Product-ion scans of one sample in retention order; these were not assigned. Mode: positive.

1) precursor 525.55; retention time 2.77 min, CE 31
156.23:4 181.07:5 185.07:2 199.14:2 217.18:10 245.10:23 246.14:3 276.21:2 319.25:5 337.65:3 341.33:2 359.18:3 416.07:7 427.36:11 469.60:2 476.51:10 479.61:2 483.94:100 495.47:4 498.79:6 502.48:4 506.73:3 511.04:6 511.67:69 514.23:4 514.92:22 515.93:13 518.37:2

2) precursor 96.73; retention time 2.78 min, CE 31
55.12:39 66.86:5 68.22:22 69.22:100 79.14:41

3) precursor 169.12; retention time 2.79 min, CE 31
141.25:1 150.14:60 151.15:100 152.13:3

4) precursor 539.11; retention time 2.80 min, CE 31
377.17:100

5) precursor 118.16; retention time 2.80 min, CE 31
72.08:100

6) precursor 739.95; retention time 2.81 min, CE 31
235.20:16 236.13:4 263.00:15 334.12:4 449.18:4 560.25:3 569.17:3 578.16:7 644.82:100 645.94:4 657.11:4 664.07:16 669.82:20 674.24:73 675.15:10 681.44:17 682.06:18 687.38:24 692.19:6 693.75:7 698.85:14 701.63:4 721.13:4 722.66:3 724.61:4 726.54:4 728.69:4 730.70:3

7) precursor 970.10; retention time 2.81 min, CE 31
896.72:14 916.79:17 917.66:10 919.86:18 920.69:13 922.88:15 924.63:11 925.91:31 926.80:13 929.46:25 930.10:38 931.38:12 936.58:17 937.51:16 938.41:11 940.27:55 941.10:13 943.45:31 944.20:100 946.80:13 947.47:15 950.99:10 954.09:12 955.73:21 956.92:12 957.73:28 958.99:14 959.66:11

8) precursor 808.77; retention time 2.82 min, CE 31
677.33:11 708.80:7 764.87:10 767.57:7 769.26:7 770.33:10 772.44:13 773.51:8 774.96:19 776.09:25 777.00:6 779.35:11 780.45:10 781.25:16 782.37:19 783.56:32 784.31:24 786.75:100 787.61:18 788.92:16 789.87:31 790.87:7 793.83:13 794.83:20 795.66:13 796.78:12 798.46:12 799.78:10

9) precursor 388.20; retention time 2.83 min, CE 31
371.21:100

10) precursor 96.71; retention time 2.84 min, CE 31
55.00:14 67.11:3 68.42:24 69.24:93 79.00:100 97.03:18

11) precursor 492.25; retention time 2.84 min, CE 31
156.16:5 165.20:19 166.20:2 242.12:12 259.15:34 260.05:7 276.10:100 277.12:19 350.16:4 384.51:3 415.80:2 423.19:9 430.26:5 440.94:8 442.43:2 445.46:5 446.14:3 449.36:5 450.47:2 457.77:6 471.78:2 474.58:5 476.85:3 478.82:6 480.63:4 482.47:9 483.41:43 484.29:8

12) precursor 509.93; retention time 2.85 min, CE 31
177.15:22 178.13:2 205.04:23 206.09:3 222.16:2 276.20:1 333.11:15 334.28:2 350.34:2 448.73:1 449.36:4 450.27:3 451.29:1 452.57:1 454.47:100 456.20:1 458.81:52 460.05:2 461.57:2 493.29:4 494.17:2 495.33:2 496.21:2 497.30:2 499.63:1 501.11:9

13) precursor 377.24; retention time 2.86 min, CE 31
243.09:100 244.14:13 359.18:14 360.23:3

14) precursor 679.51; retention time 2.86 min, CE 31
205.07:3 222.08:1 333.11:4 437.67:3 541.03:3 550.02:7 550.83:1 562.73:6 563.45:2 568.51:19 569.38:4 599.56:16 600.29:2 605.64:100 607.12:5 611.07:10 611.78:5 627.58:2 633.61:12 634.54:2 658.74:2 660.30:1 661.85:2 662.56:2 663.95:2 666.26:1 667.70:15 668.71:2

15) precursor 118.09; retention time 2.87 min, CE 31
72.11:100

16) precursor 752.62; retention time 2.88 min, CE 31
635.80:31 660.20:42 666.33:49 671.55:39 676.40:35 679.31:59 681.15:35 685.28:41 686.22:35 692.13:42 697.25:31 701.63:63 705.03:46 706.82:45 707.82:32 712.78:33 713.74:79 721.69:50 723.82:36 729.13:32 734.27:48 735.22:48 736.18:99 737.25:94 738.77:75 739.92:43 741.94:100 742.82:37

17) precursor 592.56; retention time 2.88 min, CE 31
217.08:8 245.14:16 341.19:3 359.21:2 416.07:7 483.99:4 518.18:2 527.06:9 528.25:2 531.39:23 532.26:3 536.05:4 545.21:4 546.23:6 547.12:4 553.55:7 554.61:2 559.34:100 563.35:11 564.20:4 566.00:3 568.19:2 572.95:3 574.30:2 576.89:3 579.07:28 579.88:6 583.45:37

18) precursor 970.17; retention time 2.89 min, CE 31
893.22:8 896.26:8 896.98:14 916.89:19 917.80:12 919.42:9 920.31:10 922.86:14 924.23:22 925.75:27 926.51:24 929.90:65 937.03:16 938.25:14 939.82:18 940.47:40 941.17:17 944.11:100 945.12:10 946.80:25 947.74:24 950.34:12 953.95:11 954.82:8 956.01:15 957.52:27 959.00:25 959.67:23

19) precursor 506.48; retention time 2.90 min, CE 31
156.23:1 177.07:26 178.05:4 205.05:31 206.06:3 222.03:2 333.08:18 334.23:2 350.24:2 431.42:2 443.30:1 445.22:4 446.15:3 447.25:1 449.23:3 450.94:100 451.92:2 455.32:88 461.16:1 469.61:1 471.32:2 487.68:2 488.59:6 490.05:2 492.31:2 493.27:2 495.15:9 497.66:15

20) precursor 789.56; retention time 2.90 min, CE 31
416.19:7 518.25:7 527.11:7 528.16:8 535.75:16 536.62:7 546.11:8 563.13:11 592.38:9 670.07:12 673.23:13 674.34:21 691.31:13 696.61:8 702.24:19 707.98:29 708.66:17 725.18:15 738.06:9 743.61:17 744.79:17 745.57:15 751.17:24 754.63:8 761.04:9 771.34:8 774.06:8 777.87:100

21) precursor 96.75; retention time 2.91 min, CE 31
55.16:12 57.04:5 64.18:4 67.34:8 68.12:3 69.09:100 79.14:84 80.14:5

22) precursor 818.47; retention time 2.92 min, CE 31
278.04:6 377.30:9 460.26:7 461.25:5 478.23:11 542.34:7 559.19:20 560.18:9 577.16:12 578.24:5 613.31:5 631.45:7 644.76:50 645.71:6 664.27:6 681.48:11 687.70:10 736.42:16 755.28:27 755.96:27 763.27:5 764.12:13 768.29:100 769.35:10 793.16:34 793.92:36 802.39:8 805.21:10

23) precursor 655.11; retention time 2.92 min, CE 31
201.09:3 315.16:4 377.37:3 478.18:5 483.55:5 484.15:12 511.70:7 532.27:2 542.14:2 552.81:3 559.15:8 560.15:3 566.87:6 567.66:2 577.14:8 578.34:2 582.67:2 592.38:2 595.31:8 605.27:2 606.14:4 611.40:7 614.81:9 615.67:3 627.71:6 630.24:6 631.31:3 644.80:100

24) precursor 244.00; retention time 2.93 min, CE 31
198.02:100 199.00:2 226.91:7

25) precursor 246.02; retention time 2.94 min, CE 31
198.01:2 199.19:12 200.01:100 201.09:7 228.13:2 228.96:9

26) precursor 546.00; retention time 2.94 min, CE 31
173.20:14 201.18:14 250.13:12 278.14:10 285.20:9 324.83:9 442.34:16 460.66:12 476.46:49 477.64:13 478.27:14 479.28:13 483.82:100 484.70:9 495.20:13 498.76:11 502.38:23 509.48:11 511.42:66 515.68:75 516.54:15 518.31:18 521.86:48 525.46:46 532.69:36 533.47:9 535.37:9 536.09:72

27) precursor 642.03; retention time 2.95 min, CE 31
286.13:5 415.21:7 416.20:5 450.46:4 493.26:8 512.00:6 529.06:13 550.21:5 562.47:9 563.22:4 568.72:100 569.90:10 586.21:6 590.42:6 594.87:21 599.31:23 600.16:9 603.40:4 605.51:37 606.39:15 607.81:12 608.71:5 611.40:14 612.57:9 613.43:4 617.19:16 628.43:4 632.89:7

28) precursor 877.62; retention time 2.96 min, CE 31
518.00:36 567.60:15 599.93:10 649.62:26 665.53:30 666.40:16 687.41:16 693.30:52 694.00:15 699.18:33 716.98:36 720.27:10 726.52:100 791.53:38 792.23:30 813.69:13 815.37:10 818.53:9 824.71:30 825.35:24 826.56:11 831.00:56 832.33:23 833.05:22 833.81:15 840.95:39 852.85:22 863.73:22

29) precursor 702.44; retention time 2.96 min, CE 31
396.08:5 414.31:4 445.00:7 513.32:6 518.11:13 518.92:4 592.43:5 600.12:8 641.70:6 643.71:4 644.69:5 649.56:9 657.86:5 661.49:5 664.76:39 665.65:100 666.61:25 667.51:5 673.08:4 678.64:6 679.44:4 682.26:15 683.16:5 684.16:12 685.32:4 686.87:7 687.60:4 693.14:13

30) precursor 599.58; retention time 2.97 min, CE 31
217.10:8 245.08:18 319.20:2 359.19:3 398.16:2 416.14:7 493.19:9 518.38:2 528.01:5 529.27:3 534.14:4 538.36:42 541.22:2 545.03:3 546.11:5 561.84:2 562.54:4 563.18:7 564.12:2 566.13:8 568.73:100 570.28:6 579.70:4 581.94:3 585.64:8 586.25:31 590.42:33 591.19:6

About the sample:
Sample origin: Rattus norvegicus
Acquired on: Thermo Q Exactive Orbitrap
This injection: method: positive mode, reversed phase C18-PFP; material: brain tissue; chromatography: Reversed phase; ACE Excel 2 C18-PFP (100 x 2.1mm, 2um)
Dataset: Cocaine administration and withdrawal
